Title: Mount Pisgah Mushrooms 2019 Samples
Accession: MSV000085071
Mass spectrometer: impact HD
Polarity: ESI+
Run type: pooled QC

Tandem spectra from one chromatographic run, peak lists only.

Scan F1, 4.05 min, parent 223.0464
(169.0102 5),
(176.9585 5),
(190.9818 76),
(191.9799 14),
(192.9807 7),
(194.9806 6),
(207.0142 100),
(208.0143 9),
(208.9930 93),
(209.9942 15),
(210.9863 7)

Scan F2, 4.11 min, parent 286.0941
(184.0913 8),
(212.0884 26),
(213.0930 5),
(268.0832 100),
(269.0876 21)

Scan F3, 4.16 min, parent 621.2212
(322.0938 100),
(323.0970 20)

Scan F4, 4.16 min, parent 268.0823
(184.0918 62),
(185.0950 7),
(196.0930 3),
(212.0891 54),
(213.0932 6),
(268.0823 100)

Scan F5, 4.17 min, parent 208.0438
(79.0245 26),
(84.9300 69),
(105.0419 30),
(120.0550 35),
(143.9720 28),
(147.0923 43),
(184.0909 100)

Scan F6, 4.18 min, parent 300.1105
(184.0917 7),
(212.0883 14),
(268.0822 100),
(269.0866 14),
(286.0940 5)

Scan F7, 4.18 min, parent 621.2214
(289.9306 7),
(322.0938 62),
(323.0980 11),
(331.9438 10),
(351.9506 7),
(393.9631 19),
(413.9700 12),
(415.9661 13),
(455.9835 15),
(475.9889 20),
(477.9833 32),
(540.0043 100),
(541.0052 9),
(558.0137 32)

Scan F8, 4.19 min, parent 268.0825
(80.9179 4),
(136.0373 7),
(184.0912 49),
(185.0945 10),
(212.0878 42),
(213.0884 5),
(268.0806 100)

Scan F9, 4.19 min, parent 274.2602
(70.0327 2),
(88.0460 8),
(102.0621 5),
(106.0583 9),
(205.0821 1),
(212.2189 2),
(218.0915 1),
(230.2323 3),
(233.1156 1),
(256.2479 18),
(257.2510 3),
(274.2600 100)

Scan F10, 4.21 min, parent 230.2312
(131.0608 3),
(212.2197 21),
(230.2309 100)

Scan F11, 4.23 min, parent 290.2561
(88.0458 14),
(118.0599 9),
(242.2321 100),
(243.2353 12),
(272.2453 5),
(290.2560 41)

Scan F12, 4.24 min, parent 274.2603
(88.0443 7),
(102.0611 5),
(105.0409 8),
(106.0577 13),
(117.0460 6),
(129.0463 4),
(191.0648 11),
(192.0722 5),
(205.0807 8),
(212.2201 15),
(217.0889 5),
(218.0924 8),
(256.2474 15),
(274.2608 100)

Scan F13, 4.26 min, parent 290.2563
(88.0453 22),
(102.0651 4),
(118.0598 11),
(242.2317 100),
(243.2339 12),
(272.2426 4),
(290.2557 33)

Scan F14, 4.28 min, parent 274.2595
(86.0307 8),
(88.0447 5),
(100.0474 20),
(117.0424 6),
(179.0653 6),
(191.0662 8),
(205.0848 5),
(218.0917 11),
(233.1149 9),
(254.2326 100),
(255.2358 17),
(256.2469 9),
(272.2447 17),
(274.2603 50)

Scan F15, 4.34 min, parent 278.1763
(91.0241 47),
(105.0416 61),
(117.0431 58),
(129.0453 25),
(155.0620 38),
(178.0572 27),
(179.0642 33),
(191.0651 100),
(203.0675 25),
(204.0745 33),
(205.0822 49),
(218.0912 59),
(233.1162 93),
(278.1758 45)

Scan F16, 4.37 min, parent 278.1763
(91.0251 44),
(105.0414 57),
(117.0436 77),
(129.0435 34),
(155.0630 40),
(178.0579 30),
(179.0639 25),
(191.0668 93),
(192.0703 21),
(203.0686 23),
(205.0819 49),
(218.0913 67),
(233.1156 100),
(278.1763 42)

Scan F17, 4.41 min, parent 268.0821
(184.0918 49),
(185.0951 6),
(196.0928 3),
(212.0889 46),
(213.0921 6),
(268.0824 100)

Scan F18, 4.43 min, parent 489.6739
(268.0827 8),
(314.0748 9),
(319.0859 9),
(328.0910 26),
(333.1021 48),
(334.1038 5),
(342.1072 100),
(343.1098 10),
(489.6736 18)

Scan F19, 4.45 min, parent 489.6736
(268.0822 8),
(314.0748 11),
(319.0862 7),
(328.0908 31),
(333.1017 32),
(342.1069 100),
(343.1101 10),
(489.6727 8)

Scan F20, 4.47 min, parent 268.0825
(184.0920 58),
(185.0950 10),
(212.0887 58),
(213.0919 7),
(268.0823 100)

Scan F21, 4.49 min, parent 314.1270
(212.0889 10),
(268.0825 100),
(269.0859 15),
(286.0944 4)

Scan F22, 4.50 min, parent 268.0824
(156.0559 3),
(169.0656 3),
(184.0918 60),
(185.0936 7),
(197.0655 4),
(212.0884 50),
(213.0924 9),
(268.0826 100)

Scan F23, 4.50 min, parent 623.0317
(331.9436 11),
(336.1093 9),
(351.9492 6),
(393.9615 17),
(413.9695 10),
(415.9669 13),
(455.9841 13),
(457.9782 4),
(475.9892 20),
(477.9850 40),
(540.0039 89),
(541.0040 8),
(558.0148 31),
(623.0311 100)

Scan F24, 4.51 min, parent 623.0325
(331.9428 11),
(336.1108 9),
(351.9483 8),
(393.9622 20),
(413.9703 14),
(415.9677 13),
(455.9825 19),
(457.9767 7),
(475.9888 21),
(477.9847 34),
(540.0037 100),
(541.0074 12),
(558.0144 31),
(623.0316 99)

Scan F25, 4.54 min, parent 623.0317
(289.9312 7),
(331.9437 12),
(351.9511 8),
(393.9633 20),
(413.9699 16),
(415.9661 15),
(455.9824 18),
(457.9760 7),
(475.9895 22),
(477.9846 35),
(540.0037 99),
(541.0043 8),
(558.0157 32),
(623.0318 100)

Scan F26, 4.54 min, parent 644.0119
(208.0417 11),
(336.1106 100),
(337.1158 8),
(437.1858 7),
(644.0023 10)

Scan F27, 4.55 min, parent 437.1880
(67.0215 4),
(123.0880 7),
(152.0371 6),
(263.2272 7),
(268.0818 18),
(269.0836 5),
(278.0580 4),
(317.0732 4),
(336.1099 7),
(337.2657 5),
(398.0817 4),
(416.0930 9),
(425.3982 4),
(437.1863 100)

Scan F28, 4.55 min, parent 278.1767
(91.0248 36),
(105.0417 44),
(117.0434 52),
(129.0433 20),
(155.0613 22),
(179.0644 30),
(191.0655 61),
(192.0704 19),
(203.0634 17),
(204.0735 32),
(205.0823 54),
(218.0912 62),
(233.1157 100),
(278.1755 34)

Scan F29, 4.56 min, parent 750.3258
(336.1112 100),
(337.1133 18),
(338.1195 6),
(437.1877 29),
(438.1942 5)

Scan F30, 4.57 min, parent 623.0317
(331.9438 9),
(336.1107 16),
(351.9510 9),
(393.9633 18),
(413.9701 11),
(415.9641 12),
(455.9833 13),
(457.9798 6),
(475.9896 16),
(477.9846 26),
(540.0032 79),
(541.0070 8),
(558.0139 28),
(623.0314 100)

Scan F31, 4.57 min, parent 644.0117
(208.0399 18),
(268.0808 7),
(277.1264 6),
(336.1096 100),
(337.1160 9),
(523.1406 5),
(644.0077 18)

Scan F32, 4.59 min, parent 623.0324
(289.9311 7),
(331.9460 10),
(351.9511 8),
(393.9630 23),
(413.9700 15),
(415.9643 14),
(455.9816 17),
(457.9769 6),
(475.9869 20),
(477.9867 36),
(540.0042 94),
(541.0073 10),
(558.0142 30),
(623.0306 100)

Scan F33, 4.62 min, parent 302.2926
(70.0329 4),
(88.0454 5),
(102.0651 3),
(106.0599 11),
(159.0551 2),
(258.2665 3),
(268.0805 4),
(284.2798 12),
(302.2934 100)

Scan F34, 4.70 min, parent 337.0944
(124.9964 4),
(184.9598 3),
(202.0923 3),
(232.1911 4),
(235.1497 3),
(308.0775 12),
(309.0772 4),
(337.0984 100)

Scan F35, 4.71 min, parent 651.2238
(336.1103 87),
(337.0945 100),
(338.0979 24)

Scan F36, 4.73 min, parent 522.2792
(83.0555 6),
(88.0080 5),
(95.0557 6),
(98.9554 14),
(104.0786 5),
(109.0741 8),
(154.9873 12),
(173.0002 16),
(184.0526 47),
(263.2221 11),
(337.2623 100),
(338.2651 20),
(350.2581 11),
(520.3343 5)

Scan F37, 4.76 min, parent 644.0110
(95.0590 6),
(123.0893 4),
(208.0418 66),
(336.1083 13),
(337.2626 100),
(338.2661 19),
(339.2726 4),
(644.0046 9)

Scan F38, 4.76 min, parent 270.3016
(102.0982 2),
(136.0359 3),
(184.0929 9),
(184.1834 2),
(185.0918 1),
(186.2031 25),
(187.2025 1),
(212.0888 8),
(254.2336 1),
(268.0855 8),
(270.3005 100)

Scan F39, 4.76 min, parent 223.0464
(73.0172 7),
(146.0583 6),
(169.0121 12),
(180.9601 7),
(190.9813 84),
(191.9833 14),
(207.0137 73),
(208.0100 16),
(208.9936 100),
(209.9956 20),
(210.9944 9)

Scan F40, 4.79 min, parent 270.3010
(85.0747 4),
(97.0393 3),
(102.1012 4),
(107.0543 3),
(136.0383 4),
(149.0365 5),
(184.0903 17),
(185.0952 4),
(186.2033 24),
(212.0887 8),
(213.0903 4),
(268.0816 14),
(270.3012 100)

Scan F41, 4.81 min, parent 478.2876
(81.0396 5),
(95.0569 8),
(97.0360 4),
(98.9563 6),
(121.0747 8),
(135.0911 4),
(154.9894 6),
(263.2195 4),
(306.2684 26),
(307.2688 4),
(319.2526 4),
(337.2634 100),
(338.2645 35)

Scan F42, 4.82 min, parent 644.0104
(208.0420 100),
(209.0453 10),
(226.0544 10),
(337.2632 18)

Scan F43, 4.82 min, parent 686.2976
(206.0258 6),
(252.0347 100),
(253.0358 9),
(270.0445 7),
(336.1133 6),
(337.2608 12),
(461.1978 35),
(462.1904 9),
(479.2072 4),
(622.0279 42),
(623.0238 6)

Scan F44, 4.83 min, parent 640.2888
(208.0419 100),
(209.0454 10),
(226.0534 10),
(337.2631 10)

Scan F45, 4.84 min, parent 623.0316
(289.9306 5),
(331.9430 9),
(351.9506 6),
(393.9637 17),
(413.9699 11),
(415.9659 11),
(455.9822 15),
(457.9772 5),
(475.9886 17),
(477.9839 30),
(540.0034 85),
(541.0063 8),
(558.0149 27),
(623.0312 100)

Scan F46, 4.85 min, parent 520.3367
(86.0659 4),
(104.0788 26),
(124.9748 6),
(184.0529 100),
(185.0562 6),
(502.3249 5),
(520.3370 14)

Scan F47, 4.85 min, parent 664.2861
(154.9855 5),
(208.0412 53),
(209.0512 10),
(230.0249 100),
(231.0276 5),
(328.0073 18),
(336.1082 6),
(337.1047 5),
(337.2669 5),
(339.2809 10),
(457.2273 7),
(622.0287 70),
(623.0202 6),
(664.2876 21)

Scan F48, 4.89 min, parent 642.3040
(208.0416 100),
(209.0452 12),
(226.0542 10),
(337.2634 7)

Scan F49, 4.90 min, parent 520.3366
(86.0664 4),
(104.0789 27),
(124.9733 5),
(184.0532 100),
(185.0552 6),
(520.3380 18)

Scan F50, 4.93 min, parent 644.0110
(164.9960 7),
(208.0412 100),
(209.0443 16),
(226.0539 13),
(336.1109 5),
(337.2630 12),
(644.0068 17)

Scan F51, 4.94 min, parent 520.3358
(104.0797 23),
(184.0515 100),
(185.0556 14),
(337.2585 8),
(433.2843 6),
(457.3340 6),
(473.1993 5),
(520.3333 15)

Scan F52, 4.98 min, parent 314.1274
(212.0890 17),
(268.0831 100),
(269.0859 18)

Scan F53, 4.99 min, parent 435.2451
(81.0398 12),
(83.0540 7),
(95.0560 15),
(98.9556 29),
(107.0570 5),
(109.0723 16),
(119.0586 6),
(123.0902 6),
(154.9870 17),
(173.0007 12),
(245.2107 6),
(263.2222 13),
(337.2630 100),
(338.2685 24)

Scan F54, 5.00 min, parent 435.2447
(81.0394 7),
(83.0559 5),
(91.0241 6),
(95.0556 18),
(97.0712 5),
(98.9547 29),
(109.0736 8),
(121.0763 7),
(123.0902 5),
(154.9873 24),
(175.1278 6),
(263.2228 18),
(337.2632 100),
(338.2667 25)

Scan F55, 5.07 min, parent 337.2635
(67.0216 52),
(79.0251 32),
(81.0394 95),
(95.0565 76),
(97.0342 34),
(109.0740 31),
(134.0802 23),
(263.2218 37),
(308.0777 100),
(337.2623 91)

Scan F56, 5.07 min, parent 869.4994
(98.9561 11),
(149.1115 5),
(154.9867 58),
(173.0021 6),
(175.0119 6),
(245.2105 23),
(263.2216 48),
(264.2251 5),
(337.2256 5),
(337.2628 100),
(338.2660 16),
(417.2318 11),
(479.2131 9),
(501.1856 6)

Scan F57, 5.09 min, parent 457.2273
(95.0576 6),
(119.0582 7),
(120.9410 10),
(123.0569 4),
(133.0777 4),
(176.9701 11),
(194.9830 36),
(337.2627 56),
(338.2661 20),
(359.2486 6),
(377.2574 16),
(439.2131 16),
(440.2172 7),
(457.2264 100)

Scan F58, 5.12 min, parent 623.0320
(289.9302 4),
(331.9431 9),
(351.9496 7),
(353.9463 5),
(393.9625 17),
(413.9676 10),
(415.9660 11),
(455.9815 15),
(475.9858 17),
(477.9851 33),
(540.0043 84),
(541.0031 10),
(558.0165 26),
(623.0317 100)

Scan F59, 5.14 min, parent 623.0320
(331.9428 9),
(351.9511 8),
(353.9490 5),
(393.9626 17),
(413.9683 9),
(415.9645 9),
(455.9826 14),
(457.9788 5),
(475.9886 14),
(477.9835 38),
(540.0029 81),
(541.0086 10),
(558.0171 28),
(623.0317 100)

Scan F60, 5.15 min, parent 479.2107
(124.9123 35),
(142.9243 14),
(337.2631 13),
(461.1986 100),
(462.1951 35),
(477.2220 11),
(479.2101 54)

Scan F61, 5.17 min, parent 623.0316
(289.9310 5),
(331.9437 6),
(351.9477 7),
(393.9625 15),
(413.9693 13),
(415.9654 10),
(455.9811 15),
(457.9750 5),
(475.9877 18),
(477.9835 31),
(540.0027 81),
(541.0031 8),
(558.0139 28),
(623.0314 100)

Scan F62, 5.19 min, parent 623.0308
(289.9307 6),
(290.9160 6),
(331.9430 12),
(351.9504 10),
(393.9639 24),
(413.9690 14),
(415.9637 13),
(455.9806 19),
(475.9897 21),
(477.9829 40),
(540.0034 98),
(541.0077 9),
(558.0153 31),
(623.0307 100)

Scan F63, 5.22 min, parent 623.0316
(289.9296 6),
(331.9439 10),
(351.9486 7),
(393.9621 19),
(413.9693 13),
(415.9639 11),
(455.9831 18),
(457.9765 8),
(475.9886 20),
(477.9842 32),
(540.0040 87),
(541.0073 10),
(558.0144 24),
(623.0312 100)

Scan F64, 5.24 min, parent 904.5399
(208.0421 63),
(209.0457 5),
(263.2222 10),
(337.2603 5),
(599.5033 100),
(600.5062 44),
(601.5094 12)

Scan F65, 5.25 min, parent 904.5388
(208.0421 60),
(209.0451 6),
(263.2210 9),
(599.5036 100),
(600.5062 44),
(601.5042 12)

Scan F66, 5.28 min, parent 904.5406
(208.0411 45),
(209.0443 5),
(263.2201 8),
(337.2662 5),
(599.5011 100),
(600.5063 50),
(601.5030 6)

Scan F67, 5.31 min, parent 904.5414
(208.0423 42),
(209.0459 7),
(337.2651 5),
(599.5031 100),
(600.5054 38),
(601.5090 11)

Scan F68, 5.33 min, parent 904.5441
(208.0413 50),
(209.0455 7),
(263.2213 6),
(599.5025 100),
(600.5051 44),
(601.5110 14)

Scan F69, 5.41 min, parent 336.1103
(80.9178 7),
(308.0782 13),
(336.1094 100)

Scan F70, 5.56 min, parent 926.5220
(208.0400 11),
(230.0263 20),
(252.0338 5),
(328.0084 100),
(329.0126 12),
(337.2634 13),
(575.4982 12),
(576.5051 5),
(599.5044 5),
(600.5135 7),
(926.5194 16)

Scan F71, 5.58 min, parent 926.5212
(208.0443 11),
(230.0266 17),
(252.0332 5),
(328.0082 100),
(329.0092 12),
(330.0112 6),
(337.2610 13),
(575.5007 8),
(576.5109 6),
(601.5128 4),
(926.5214 19)

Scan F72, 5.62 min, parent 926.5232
(208.0420 19),
(230.0265 41),
(252.0304 6),
(328.0074 100),
(329.0148 12),
(337.2632 10),
(575.5021 7),
(576.5015 5),
(599.4982 6),
(600.5046 8),
(719.4760 5),
(926.5206 17)

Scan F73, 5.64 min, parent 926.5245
(208.0415 13),
(230.0262 18),
(252.0362 12),
(328.0079 100),
(329.0116 16),
(337.2629 9),
(575.5018 7),
(576.5090 4),
(600.5009 4),
(621.4910 5),
(926.5195 17)

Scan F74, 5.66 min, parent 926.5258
(208.0426 14),
(230.0258 25),
(252.0327 18),
(328.0077 100),
(329.0113 17),
(337.2611 18),
(338.2676 5),
(575.5035 24),
(576.5121 5),
(599.5024 6),
(600.4989 4),
(719.4669 6),
(926.5240 19)

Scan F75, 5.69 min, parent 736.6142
(236.1320 8),
(263.2232 7),
(306.2657 6),
(337.2618 7),
(461.1984 6),
(472.3562 8),
(473.1961 9),
(474.3718 15),
(498.3724 13),
(575.4966 5),
(599.5029 100),
(600.5109 29),
(734.5939 15),
(736.6117 61)

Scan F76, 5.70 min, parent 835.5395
(121.0753 5),
(123.0937 4),
(176.0455 5),
(184.0511 9),
(239.2209 7),
(263.2190 6),
(575.5015 100),
(576.5055 53),
(577.5057 15)

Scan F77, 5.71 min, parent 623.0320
(331.9447 9),
(351.9510 6),
(353.9487 5),
(393.9620 18),
(413.9688 9),
(415.9662 12),
(455.9832 16),
(475.9913 15),
(477.9854 37),
(478.9880 4),
(540.0035 86),
(541.0058 9),
(558.0146 23),
(623.0323 100)

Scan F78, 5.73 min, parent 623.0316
(289.9281 8),
(331.9421 10),
(351.9483 9),
(393.9638 18),
(411.9716 4),
(413.9691 15),
(415.9660 15),
(455.9800 16),
(475.9887 17),
(477.9828 39),
(540.0033 85),
(541.0060 8),
(558.0150 28),
(623.0303 100)

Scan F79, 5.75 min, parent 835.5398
(123.0904 6),
(239.2223 6),
(337.2622 4),
(575.5019 100),
(576.5060 57),
(577.5131 12)

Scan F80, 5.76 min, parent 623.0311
(289.9291 6),
(331.9415 8),
(351.9502 8),
(353.9471 5),
(393.9615 20),
(413.9702 13),
(415.9657 10),
(455.9822 17),
(475.9888 17),
(477.9836 39),
(540.0029 84),
(541.0040 9),
(558.0159 28),
(623.0321 100)

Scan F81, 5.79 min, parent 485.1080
(184.9602 2),
(209.0212 2),
(223.0474 3),
(225.0226 3),
(225.0439 4),
(226.0327 3),
(227.0247 7),
(249.0020 2),
(283.0319 6),
(300.0503 2),
(301.0475 8),
(485.1077 100)

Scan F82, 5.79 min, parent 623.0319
(289.9318 5),
(331.9428 9),
(351.9495 5),
(393.9643 17),
(413.9702 10),
(415.9639 7),
(455.9819 19),
(457.9761 5),
(475.9895 16),
(477.9846 28),
(540.0032 84),
(541.0071 9),
(558.0154 27),
(623.0316 100)

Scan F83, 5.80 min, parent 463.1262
(207.0135 31),
(208.0159 10),
(223.0462 67),
(224.0466 11),
(225.0260 79),
(226.0300 11),
(227.0237 14),
(281.0390 36),
(282.0384 11),
(283.0178 10),
(284.9980 15),
(299.0493 100),
(300.0495 26),
(301.0483 13)

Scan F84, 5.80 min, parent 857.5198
(184.0553 4),
(283.0052 100),
(575.5027 17),
(576.5020 9),
(857.5228 19)

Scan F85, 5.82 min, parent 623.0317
(290.9145 7),
(331.9423 12),
(351.9511 8),
(393.9619 18),
(413.9689 14),
(415.9624 15),
(455.9833 19),
(457.9788 6),
(475.9896 21),
(477.9837 33),
(540.0046 88),
(541.0067 13),
(558.0146 26),
(623.0330 100)

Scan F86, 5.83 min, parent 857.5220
(95.0568 5),
(283.0057 100),
(284.0091 4),
(575.5011 19),
(576.5030 15),
(577.5135 6),
(597.4819 10),
(763.4266 4),
(857.5201 27)

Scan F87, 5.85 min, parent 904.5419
(208.0423 59),
(209.0451 8),
(263.2256 5),
(337.2630 8),
(599.5042 100),
(600.5070 40),
(601.5104 6)

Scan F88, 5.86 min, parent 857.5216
(283.0055 100),
(284.0101 5),
(575.5054 18),
(576.5070 13),
(598.4905 5),
(857.5202 20)

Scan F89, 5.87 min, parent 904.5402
(161.1132 4),
(208.0415 59),
(209.0476 5),
(263.2233 7),
(599.5027 100),
(600.5068 57),
(601.5075 8)

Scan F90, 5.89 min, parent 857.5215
(283.0053 100),
(284.0069 8),
(575.4985 22),
(576.5066 17),
(577.5144 6),
(597.4791 7),
(857.5175 21)

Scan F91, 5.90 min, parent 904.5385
(208.0417 59),
(209.0468 5),
(599.5029 100),
(600.5057 49),
(601.5095 10)
